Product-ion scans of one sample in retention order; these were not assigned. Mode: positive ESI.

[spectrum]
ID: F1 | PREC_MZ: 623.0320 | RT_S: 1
289.932  5%
331.944  9%
351.952  7%
393.963  15%
395.961  4%
413.971  10%
415.967  9%
455.982  13%
457.980  4%
475.990  16%
477.985  28%
540.004  78%
541.005  9%
558.015  28%
623.032  100%

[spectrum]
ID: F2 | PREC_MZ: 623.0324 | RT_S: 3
289.933  4%
331.945  7%
351.950  6%
393.963  16%
413.971  11%
415.968  10%
455.984  14%
457.979  4%
475.989  16%
477.985  29%
540.004  81%
541.007  9%
558.016  24%
623.031  100%

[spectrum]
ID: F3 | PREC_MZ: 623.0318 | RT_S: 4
289.932  4%
331.944  7%
351.950  6%
393.963  17%
413.971  10%
415.967  11%
455.983  14%
457.982  4%
475.990  15%
477.985  30%
540.004  83%
541.006  10%
558.014  27%
623.032  100%

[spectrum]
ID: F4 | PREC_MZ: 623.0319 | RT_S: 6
289.930  5%
331.944  7%
351.951  6%
393.963  16%
413.971  9%
415.966  9%
455.983  14%
457.981  4%
475.990  16%
477.985  27%
540.004  80%
541.007  8%
558.015  25%
623.033  100%

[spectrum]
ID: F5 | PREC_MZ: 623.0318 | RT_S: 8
331.944  7%
351.949  5%
353.946  4%
393.963  14%
413.971  10%
415.967  9%
455.983  13%
457.978  5%
475.990  16%
477.986  32%
540.004  78%
541.006  9%
558.015  25%
623.032  100%

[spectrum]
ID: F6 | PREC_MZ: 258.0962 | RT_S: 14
71.041  4%
86.068  31%
87.071  4%
98.957  15%
104.081  74%
105.082  2%
123.028  2%
124.015  24%
124.975  100%
125.019  1%
125.042  2%
125.979  2%
142.988  2%
166.043  15%
184.054  67%
185.056  3%
240.085  2%
258.096  5%

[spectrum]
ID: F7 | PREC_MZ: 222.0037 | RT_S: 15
71.042  3%
86.068  11%
104.081  100%
105.083  7%
126.031  1%
162.926  3%
222.003  14%

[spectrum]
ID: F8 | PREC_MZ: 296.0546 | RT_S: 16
71.043  4%
86.067  26%
97.003  2%
104.081  100%
105.084  3%
116.045  2%
117.980  6%
119.980  2%
130.068  2%
138.032  2%
158.059  2%
161.974  24%
162.978  2%
163.971  2%
182.062  3%
184.045  3%
200.074  3%
230.125  3%
236.977  21%
260.097  4%
278.110  2%
296.055  7%

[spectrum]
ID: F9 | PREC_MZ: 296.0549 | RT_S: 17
71.040  2%
86.068  17%
98.032  3%
104.081  100%
105.083  4%
116.047  3%
117.980  6%
127.015  3%
130.062  3%
156.047  4%
158.060  6%
161.048  3%
161.975  17%
170.061  4%
184.043  3%
198.059  2%
200.074  5%
216.071  3%
230.123  8%
236.978  20%
260.099  7%
296.054  7%

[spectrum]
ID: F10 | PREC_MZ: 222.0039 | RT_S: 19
60.050  2%
71.043  4%
74.030  3%
84.016  1%
86.068  12%
87.993  2%
98.033  1%
102.064  2%
104.081  100%
105.084  9%
115.014  1%
126.030  1%
130.039  2%
132.079  7%
142.063  1%
143.012  3%
162.925  4%
178.085  1%
188.074  2%
206.083  2%
220.104  2%
222.003  17%

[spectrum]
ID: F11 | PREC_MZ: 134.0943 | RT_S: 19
58.036  1%
74.068  3%
86.068  5%
102.065  100%
103.069  9%
111.996  2%
113.004  1%
119.009  9%
132.079  16%
134.094  15%

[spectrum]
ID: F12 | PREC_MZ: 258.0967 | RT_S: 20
71.042  2%
80.020  1%
84.999  1%
86.068  24%
87.072  1%
98.957  14%
104.081  70%
105.085  3%
123.030  1%
124.015  92%
124.976  100%
125.018  6%
125.980  2%
142.988  2%
166.043  14%
184.055  60%
185.058  3%
258.096  6%

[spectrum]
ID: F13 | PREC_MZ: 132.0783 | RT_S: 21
69.039  6%
70.036  15%
84.014  10%
84.052  11%
86.068  100%
87.071  15%
102.064  68%
111.994  3%
119.011  9%
130.042  4%
132.077  28%

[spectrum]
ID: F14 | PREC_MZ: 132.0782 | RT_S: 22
55.026  2%
69.040  9%
70.034  2%
70.044  3%
71.972  2%
73.034  2%
74.961  2%
84.015  8%
84.051  5%
85.016  2%
86.068  100%
87.072  4%
102.065  19%
113.004  3%
119.010  3%
123.055  2%
132.080  12%

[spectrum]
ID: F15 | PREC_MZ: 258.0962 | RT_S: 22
82.036  24%
84.016  8%
84.052  12%
86.068  34%
98.957  13%
104.081  63%
105.084  3%
112.023  3%
114.030  4%
124.015  100%
124.976  93%
125.018  7%
130.026  13%
132.079  3%
142.027  3%
165.082  2%
166.043  13%
184.054  55%
195.095  4%
211.091  5%
213.107  3%
258.096  5%

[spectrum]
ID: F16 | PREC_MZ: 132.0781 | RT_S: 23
69.040  9%
70.035  3%
73.033  2%
74.039  2%
75.004  2%
77.009  6%
82.036  1%
84.015  2%
84.051  2%
85.018  2%
86.067  100%
87.013  2%
87.072  11%
102.064  13%
103.028  6%
105.016  2%
111.996  1%
119.010  4%
132.078  7%

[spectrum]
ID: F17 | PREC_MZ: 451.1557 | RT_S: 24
86.068  2%
104.080  19%
105.084  1%
120.056  1%
132.077  1%
136.039  70%
137.041  5%
152.035  2%
184.045  100%
185.048  7%
186.042  5%
216.105  2%
268.091  20%
269.094  3%
288.190  1%
330.203  1%
368.173  1%
414.229  1%

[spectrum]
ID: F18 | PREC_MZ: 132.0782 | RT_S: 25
69.039  11%
77.009  11%
84.014  4%
84.053  4%
86.068  100%
87.072  15%
95.022  5%
102.022  2%
102.065  14%
103.028  8%
105.021  3%
119.010  4%
130.041  2%
132.078  10%

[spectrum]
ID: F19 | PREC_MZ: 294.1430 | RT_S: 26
86.068  11%
87.003  7%
88.011  7%
97.001  6%
98.069  5%
112.013  9%
120.056  8%
127.015  7%
128.083  10%
132.079  10%
143.035  11%
161.047  22%
164.087  5%
168.081  6%
210.095  6%
212.111  33%
230.123  100%
231.126  10%
248.134  5%
258.120  41%
259.123  4%
276.131  21%

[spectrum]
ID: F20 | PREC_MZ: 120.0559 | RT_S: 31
65.008  3%
77.009  67%
78.012  8%
79.023  1%
91.026  49%
92.025  4%
93.043  6%
94.044  2%
95.022  26%
96.022  1%
102.021  5%
102.988  1%
103.028  100%
104.031  15%
105.018  42%
106.022  3%
107.046  1%
117.033  2%
118.041  8%
120.055  17%

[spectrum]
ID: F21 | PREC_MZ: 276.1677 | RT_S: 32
84.016  2%
84.052  3%
85.000  100%
86.004  5%
86.068  8%
120.057  2%
128.084  2%
138.031  2%
144.043  2%
144.079  14%
157.113  4%
159.044  26%
160.048  2%
162.092  3%
173.109  2%
196.114  2%
199.079  3%
214.128  3%
215.123  2%
218.122  3%
242.125  2%
276.168  28%

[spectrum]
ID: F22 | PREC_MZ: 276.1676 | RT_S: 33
72.051  2%
84.016  2%
84.052  3%
85.000  100%
86.003  3%
86.068  10%
120.056  2%
136.052  2%
138.033  3%
140.085  2%
144.080  14%
157.112  3%
159.044  27%
162.092  2%
169.112  2%
172.087  2%
173.108  2%
199.078  2%
214.127  2%
215.123  2%
218.122  3%
276.168  29%

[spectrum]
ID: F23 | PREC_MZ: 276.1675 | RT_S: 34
84.052  2%
85.000  100%
86.003  3%
86.068  9%
120.056  2%
129.056  1%
130.062  1%
144.044  1%
144.079  15%
145.082  1%
157.112  4%
159.044  31%
160.046  2%
162.090  3%
169.114  2%
172.087  2%
199.079  3%
214.128  1%
215.122  2%
218.122  4%
238.129  1%
276.167  31%

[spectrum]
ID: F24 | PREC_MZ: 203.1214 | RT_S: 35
70.036  6%
72.050  21%
84.016  5%
84.052  15%
86.068  100%
87.071  6%
88.008  4%
95.024  4%
96.052  3%
98.033  4%
98.070  9%
98.949  4%
104.083  4%
110.045  4%
115.027  5%
120.056  9%
124.049  5%
132.079  21%
142.033  5%
142.062  8%
158.097  22%
184.077  5%

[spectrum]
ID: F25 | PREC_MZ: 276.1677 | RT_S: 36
72.049  1%
84.051  2%
85.000  100%
86.003  4%
86.068  9%
91.027  1%
103.011  1%
110.045  2%
120.055  2%
136.052  1%
140.084  1%
141.079  1%
144.079  17%
157.112  4%
159.044  28%
160.048  2%
162.091  3%
169.114  2%
199.079  3%
215.122  1%
218.121  4%
276.168  34%

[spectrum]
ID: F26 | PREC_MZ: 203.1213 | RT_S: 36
70.033  4%
72.050  19%
84.051  4%
86.068  100%
87.071  6%
97.000  4%
98.069  5%
98.948  6%
110.071  3%
115.032  5%
117.045  5%
124.051  8%
132.079  33%
137.004  7%
138.104  4%
142.063  15%
144.079  4%
145.047  3%
146.037  4%
155.039  4%
158.097  4%
166.065  6%

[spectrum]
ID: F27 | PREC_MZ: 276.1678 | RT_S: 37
72.050  1%
84.052  1%
85.000  100%
86.003  4%
86.068  5%
144.079  14%
145.082  1%
157.112  2%
159.044  25%
160.047  2%
162.092  2%
169.113  1%
199.079  3%
215.123  1%
218.123  3%
276.167  29%

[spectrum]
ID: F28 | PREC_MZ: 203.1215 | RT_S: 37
72.050  19%
84.053  13%
86.067  100%
91.026  7%
93.043  6%
104.080  8%
110.037  5%
114.065  5%
115.028  9%
117.043  8%
118.042  23%
120.054  9%
124.052  12%
132.078  29%
137.000  11%
142.065  6%
143.050  10%
144.080  7%
146.039  17%
156.116  6%
158.095  9%
184.076  7%

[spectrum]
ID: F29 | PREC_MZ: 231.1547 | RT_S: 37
69.039  5%
70.034  24%
72.050  29%
74.030  20%
82.037  4%
84.016  5%
84.999  9%
86.067  100%
87.071  5%
104.080  4%
109.003  5%
116.045  18%
130.063  8%
137.001  5%
142.098  5%
144.043  4%
146.062  4%
156.046  9%
174.056  9%
184.077  5%
189.115  4%
229.142  5%

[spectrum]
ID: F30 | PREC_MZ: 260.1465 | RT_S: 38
72.050  8%
83.031  15%
84.015  100%
84.999  13%
86.068  92%
98.956  11%
102.028  20%
104.080  57%
124.975  72%
129.042  13%
129.078  11%
130.026  7%
132.078  51%
137.003  7%
143.094  11%
144.043  11%
166.042  9%
184.054  38%
196.126  9%
197.111  49%
242.134  24%
243.122  6%

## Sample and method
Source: Ramaria formosa
Instrument: impact HD
Study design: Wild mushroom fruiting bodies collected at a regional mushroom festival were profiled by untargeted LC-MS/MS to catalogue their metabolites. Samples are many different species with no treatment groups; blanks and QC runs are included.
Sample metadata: material: mushroom fruiting body tissue; extract: methanol; setting: wild collected, mushroom festival, rural
Title: Mount Pisgah Mushrooms 2019 Samples
